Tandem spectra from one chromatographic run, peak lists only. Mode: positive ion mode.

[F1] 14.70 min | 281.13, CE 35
132.99 0.058
135.17 0.056
147.07 0.056
160.18 0.095
175.36 0.087
190.31 0.074
191.05 0.090
196.18 0.057
197.28 0.079
203.22 0.080
207.16 0.056
211.20 0.063
219.20 0.104
221.15 0.063
223.21 0.087
224.20 0.106
225.33 0.056
231.46 0.074
235.14 0.184
236.16 0.262
237.25 0.084
238.26 0.153
239.37 0.130
240.17 0.057
245.28 0.108
251.15 0.125
252.12 0.076
253.12 0.174
258.04 0.095
262.51 0.098
263.23 1.000
264.10 0.212
265.12 0.243
266.22 0.108
267.21 0.101
272.02 0.152

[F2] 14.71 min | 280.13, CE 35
128.11 0.095
147.11 0.076
150.09 0.061
167.10 0.049
168.04 0.066
190.04 0.094
191.06 0.053
196.18 0.088
202.19 0.114
206.01 0.088
209.33 0.123
210.20 0.142
213.57 0.049
217.27 0.088
220.16 0.087
220.97 0.054
222.20 0.113
224.20 0.082
230.42 0.100
234.21 0.121
235.02 0.336
235.90 0.157
237.13 0.131
238.23 0.326
239.24 0.106
244.05 0.099
249.91 0.108
251.15 0.266
252.11 0.211
256.99 0.082
262.16 1.000
263.07 0.176
264.30 0.144
265.24 0.228
271.04 0.052
280.07 0.064

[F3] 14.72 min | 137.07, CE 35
81.13 0.052
89.02 0.325
90.04 1.000
91.04 0.284
95.13 0.059
119.06 0.070
119.99 0.080

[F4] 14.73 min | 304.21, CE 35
101.10 0.247
113.00 0.132
119.11 0.540
120.07 0.055
135.33 0.085
136.17 0.083
183.04 0.059
191.11 0.057
242.24 0.059
244.30 0.075
246.01 0.051
248.38 0.066
258.41 0.237
259.24 0.053
260.12 0.072
261.03 0.069
262.39 0.185
263.13 0.139
266.74 0.052
268.01 0.113
268.84 0.065
271.26 0.055
272.39 0.104
273.28 0.050
275.30 0.156
276.12 0.088
279.64 0.067
281.25 0.436
286.16 1.000
287.21 0.491
288.33 0.123
289.35 0.097
292.28 0.072
294.95 0.430
295.74 0.139
304.16 0.153

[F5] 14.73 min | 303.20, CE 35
101.07 0.172
117.02 0.099
119.00 0.543
135.01 0.876
175.21 0.054
199.94 0.162
213.12 0.054
214.17 0.132
229.18 0.119
231.82 0.053
233.23 0.080
236.63 0.060
242.32 0.054
243.19 0.073
253.29 0.075
257.39 0.440
258.28 0.136
259.06 0.092
260.24 0.069
261.16 0.067
262.11 0.137
267.07 0.123
268.07 0.082
274.18 0.083
275.26 0.171
276.20 0.063
280.41 0.310
282.41 0.085
285.21 1.000
286.12 0.197
287.13 0.092
288.40 0.134
289.38 0.076
293.67 0.111
294.45 0.202
303.55 0.076

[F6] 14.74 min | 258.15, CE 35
112.11 0.335
116.10 0.258
117.11 0.051
135.22 0.040
153.10 0.270
154.12 0.164
155.23 0.618
196.20 0.102
197.15 0.324
198.21 0.403
199.22 0.099
207.04 0.041
211.25 0.065
212.31 0.168
213.11 0.133
214.18 0.100
216.29 0.114
217.09 0.221
222.43 0.058
223.28 0.045
226.30 0.046
229.04 0.044
230.20 0.092
234.77 0.108
240.13 1.000
241.11 0.953
242.35 0.044
243.23 0.099
249.01 0.052
250.10 0.063
258.07 0.195

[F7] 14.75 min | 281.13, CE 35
109.06 0.066
119.17 0.051
135.14 0.059
147.14 0.090
175.22 0.078
189.21 0.047
191.06 0.093
203.12 0.056
205.11 0.069
207.11 0.098
211.25 0.047
219.26 0.098
220.17 0.052
221.26 0.092
222.43 0.055
223.29 0.053
225.14 0.079
231.24 0.096
235.10 0.136
236.05 0.194
237.08 0.068
238.16 0.051
239.23 0.219
240.09 0.096
245.36 0.169
249.38 0.070
251.30 0.096
252.31 0.173
253.25 0.206
257.96 0.046
263.20 1.000
264.26 0.108
265.24 0.204
266.20 0.173
267.31 0.152
272.32 0.133

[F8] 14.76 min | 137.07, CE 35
81.11 0.061
89.01 0.268
90.04 1.000
91.13 0.271
95.03 0.049
119.09 0.068
119.99 0.059

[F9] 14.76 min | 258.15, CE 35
90.98 0.120
112.09 0.382
116.11 0.239
117.15 0.060
153.15 0.377
154.13 0.203
155.18 0.574
188.29 0.044
196.42 0.085
197.27 0.304
198.16 0.372
199.17 0.072
212.22 0.089
213.11 0.081
214.25 0.075
216.18 0.074
217.09 0.139
223.26 0.047
234.72 0.157
240.17 0.949
241.17 1.000
243.13 0.094
249.68 0.046
258.17 0.142

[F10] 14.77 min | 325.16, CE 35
157.12 0.580
158.17 0.048
191.11 0.058
201.15 0.114
212.94 0.073
215.73 0.049
218.37 0.060
219.30 0.112
236.28 0.063
263.20 0.051
264.17 0.067
265.17 0.059
267.23 0.075
268.54 0.066
269.37 0.078
275.37 0.049
278.37 0.057
279.11 0.253
280.20 0.332
281.17 0.097
282.22 0.139
284.25 0.064
289.01 0.137
293.21 0.051
296.26 0.064
297.29 0.089
301.83 0.059
307.22 1.000
308.15 0.129
309.18 0.099
310.20 0.056
311.29 0.096
312.30 0.063
313.45 0.095
315.73 0.083
316.53 0.091

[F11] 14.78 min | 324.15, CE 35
156.04 0.095
157.07 0.656
158.14 0.080
200.25 0.144
203.10 0.074
218.14 0.072
219.21 0.060
224.48 0.047
233.13 0.069
242.15 0.047
259.15 0.062
261.29 0.073
263.32 0.054
267.93 0.056
274.46 0.062
276.98 0.085
278.10 0.303
279.18 0.671
280.29 0.129
281.31 0.075
282.67 0.233
288.00 0.049
289.13 0.074
292.31 0.063
294.26 0.067
295.32 0.097
296.24 0.091
306.15 1.000
307.20 0.363
308.58 0.133
309.50 0.100
310.34 0.106
311.49 0.050
315.34 0.160
323.77 0.104
324.42 0.106

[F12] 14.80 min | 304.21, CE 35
91.07 0.087
101.11 0.092
113.13 0.074
119.08 0.221
136.06 0.115
190.08 0.083
191.32 0.089
193.22 0.058
208.06 0.074
219.97 0.091
222.23 0.065
230.49 0.057
241.02 0.134
242.18 0.109
244.56 0.069
248.23 0.103
257.25 0.217
258.04 0.199
258.94 0.506
260.18 0.072
261.16 0.080
262.28 0.171
263.05 0.132
269.28 0.070
272.46 0.097
273.61 0.130
275.22 0.150
276.37 0.130
280.00 0.052
280.89 0.181
286.13 1.000
287.20 0.348
288.36 0.097
289.29 0.140
295.30 0.487
304.19 0.117

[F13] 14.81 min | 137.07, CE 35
90.02 1.000
91.09 0.063
95.03 0.049
120.06 0.053

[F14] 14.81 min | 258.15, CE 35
91.02 0.239
112.05 0.317
116.09 0.304
117.15 0.068
153.10 0.386
154.25 0.197
155.09 0.590
195.35 0.054
196.23 0.050
197.24 0.229
198.17 0.353
199.13 0.111
200.12 0.047
202.32 0.051
212.14 0.073
213.15 0.146
214.26 0.065
215.13 0.046
216.06 0.051
217.04 0.124
230.12 0.083
234.94 0.090
237.57 0.050
240.14 0.973
241.09 1.000
243.18 0.055
249.01 0.112
258.17 0.138

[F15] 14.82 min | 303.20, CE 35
91.12 0.063
119.04 0.089
135.07 0.818
135.98 0.072
137.12 0.060
163.14 0.058
188.14 0.049
218.30 0.074
219.32 0.073
243.21 0.108
243.94 0.054
246.32 0.053
248.20 0.052
253.27 0.089
256.23 0.215
257.24 0.400
258.17 0.454
259.17 0.048
260.06 0.060
261.44 0.198
262.29 0.109
267.13 0.181
271.52 0.072
272.40 0.075
273.25 0.071
274.24 0.056
275.34 0.146
279.92 0.118
280.58 0.066
283.21 0.201
285.05 1.000
286.12 0.195
287.00 0.076
288.22 0.093
289.34 0.112
293.96 0.265

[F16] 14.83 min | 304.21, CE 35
91.01 0.113
112.97 0.100
117.11 0.074
119.02 0.176
135.00 1.000
136.07 0.143
241.12 0.102
255.41 0.103
256.51 0.076
257.33 0.368
258.22 0.538
259.10 0.457
260.24 0.088
261.28 0.092
262.20 0.124
263.06 0.117
264.04 0.086
267.01 0.102
268.28 0.092
269.29 0.082
272.17 0.078
273.07 0.129
274.34 0.081
276.20 0.078
280.53 0.112
283.04 0.206
284.39 0.107
285.24 0.462
286.17 0.519
287.18 0.350
288.31 0.133
289.29 0.091
294.45 0.180
295.49 0.204
302.31 0.170
304.45 0.110

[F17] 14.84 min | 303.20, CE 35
91.07 0.081
119.05 0.090
135.02 0.439
186.70 0.076
213.35 0.078
231.45 0.056
234.60 0.123
242.23 0.073
243.19 0.081
244.16 0.083
246.41 0.062
247.17 0.065
253.23 0.105
256.22 0.154
257.21 0.500
258.16 0.646
259.19 0.056
260.96 0.260
262.11 0.096
267.28 0.082
271.38 0.056
273.20 0.108
274.30 0.112
275.41 0.059
279.17 0.087
280.06 0.156
281.20 0.074
283.15 0.372
285.13 1.000
286.35 0.171
287.33 0.208
288.46 0.074
289.34 0.061
293.44 0.130
294.50 0.172
296.46 0.057

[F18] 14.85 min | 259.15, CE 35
91.04 0.708
113.08 0.049
117.13 0.144
135.32 0.046
146.95 0.127
154.20 0.232
175.17 0.056
184.80 0.064
186.98 0.087
197.23 0.050
198.30 0.223
199.10 0.139
201.27 0.071
203.21 0.047
205.54 0.093
211.96 0.048
213.11 0.326
214.17 0.143
215.07 0.103
216.21 0.048
217.09 0.117
218.01 0.281
223.16 0.115
227.37 0.047
229.10 0.059
230.43 0.079
231.19 0.084
235.52 0.086
236.65 0.062
241.10 1.000
242.10 0.445
243.27 0.070
244.21 0.110
245.23 0.056
250.05 0.151
259.20 0.115

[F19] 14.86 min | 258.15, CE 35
91.11 0.461
111.98 0.151
116.15 0.117
153.10 0.123
154.12 0.112
155.17 0.239
181.03 0.071
186.25 0.040
187.07 0.047
191.92 0.044
195.28 0.075
196.16 0.060
197.40 0.206
198.32 0.183
199.25 0.054
202.14 0.046
210.95 0.066
212.09 0.146
213.18 0.189
214.20 0.103
215.26 0.098
216.92 0.355
222.34 0.052
229.16 0.053
230.13 0.132
234.94 0.179
240.08 1.000
241.19 0.769
243.25 0.098
248.69 0.045
249.49 0.099
257.96 0.166

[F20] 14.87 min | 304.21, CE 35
91.07 0.176
113.10 0.123
118.96 0.145
134.98 0.394
136.09 0.132
232.37 0.143
241.11 0.188
249.56 0.115
256.43 0.142
257.30 0.613
258.14 1.000
259.14 0.931
260.19 0.207
261.14 0.118
261.98 0.193
263.02 0.261
263.98 0.167
267.32 0.176
269.13 0.157
273.32 0.203
275.22 0.157
276.25 0.181
279.50 0.128
280.88 0.127
283.18 0.296
284.26 0.155
285.18 0.852
286.28 0.957
287.19 0.756
288.24 0.221
289.29 0.142
293.92 0.317
294.96 0.301
296.02 0.179
302.26 0.294
304.31 0.212

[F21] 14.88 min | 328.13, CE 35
143.10 0.143
256.85 0.067
275.13 0.049
292.95 0.169
310.42 0.293
311.03 1.000

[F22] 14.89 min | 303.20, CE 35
90.99 0.106
121.13 0.072
135.07 0.257
159.26 0.061
209.22 0.072
217.12 0.069
221.15 0.055
237.12 0.076
240.26 0.072
241.19 0.081
243.26 0.099
244.35 0.070
246.66 0.067
249.52 0.056
256.15 0.087
257.37 0.410
258.10 0.293
259.09 0.139
261.40 0.093
262.14 0.101
267.32 0.121
271.31 0.100
272.31 0.083
273.39 0.076
275.28 0.154
282.74 0.101
283.41 0.162
285.13 1.000
286.25 0.138
287.37 0.086
288.30 0.084
289.34 0.057
293.91 0.371
294.71 0.218
297.37 0.091
302.81 0.123

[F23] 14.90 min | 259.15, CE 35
91.05 0.320
129.12 0.084
133.12 0.073
147.07 0.181
154.26 0.095
168.19 0.051
169.05 0.042
175.03 0.090
184.32 0.056
186.92 0.056
195.17 0.050
198.33 0.046
199.08 0.051
200.97 0.080
205.02 0.047
213.24 0.170
214.22 0.098
215.15 0.070
216.19 0.047
217.28 0.219
218.16 0.189
223.25 0.065
227.24 0.054
230.04 0.047
231.22 0.139
235.60 0.101
237.48 0.066
241.07 1.000
242.13 0.345
243.41 0.051
244.43 0.113
245.22 0.191
246.77 0.099
249.59 0.102
250.43 0.257
259.10 0.126

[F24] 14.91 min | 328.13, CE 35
125.10 0.043
143.09 0.174
256.62 0.067
283.16 0.047
292.33 0.060
293.03 0.127
309.40 0.147
310.14 0.489
310.98 1.000
312.03 0.044

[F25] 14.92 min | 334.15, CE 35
149.05 0.176
262.92 0.048
299.10 0.151
316.42 0.215
317.12 1.000

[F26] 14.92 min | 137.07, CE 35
90.00 1.000
91.06 0.056
94.98 0.052
120.08 0.054

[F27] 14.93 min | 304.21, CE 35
113.07 0.084
122.16 0.131
162.08 0.066
166.28 0.081
168.87 0.068
206.39 0.077
219.39 0.065
224.00 0.106
241.12 0.084
242.11 0.078
243.44 0.081
246.44 0.084
247.24 0.086
248.37 0.061
257.11 0.189
258.30 0.256
259.19 0.256
260.36 0.082
261.14 0.092
262.82 0.283
268.17 0.131
269.15 0.107
273.55 0.098
274.42 0.105
275.56 0.069
276.25 0.098
280.69 0.097
281.35 0.064
286.23 1.000
287.23 0.448
288.23 0.071
289.45 0.180
295.16 0.190
295.79 0.111
297.82 0.056
304.44 0.115

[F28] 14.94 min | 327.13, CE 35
142.98 0.130
255.93 0.041
273.96 0.063
281.16 0.084
291.34 0.046
292.04 0.170
308.66 0.079
309.33 0.240
309.93 1.000

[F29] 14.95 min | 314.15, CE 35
111.03 1.000
112.04 0.048
260.08 0.451
261.19 0.687
267.22 0.043
277.89 0.485
278.95 0.640
295.24 0.098
296.08 0.125
297.02 0.101

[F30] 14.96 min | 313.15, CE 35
111.02 1.000
145.18 0.048
203.06 0.056
242.23 0.069
259.57 0.173
260.18 0.989
267.17 0.239
268.30 0.049
277.23 0.198
278.02 0.947
285.09 0.054
294.43 0.065
295.18 0.382
296.10 0.105
303.83 0.062

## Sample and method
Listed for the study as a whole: Medicago truncatula, blank sample
Instrument: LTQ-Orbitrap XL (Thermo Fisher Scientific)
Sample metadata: organism: Medicago truncatula; treatment: 13C-labeled; tissue: shoot; cultivar: Jemalong A17
Dataset: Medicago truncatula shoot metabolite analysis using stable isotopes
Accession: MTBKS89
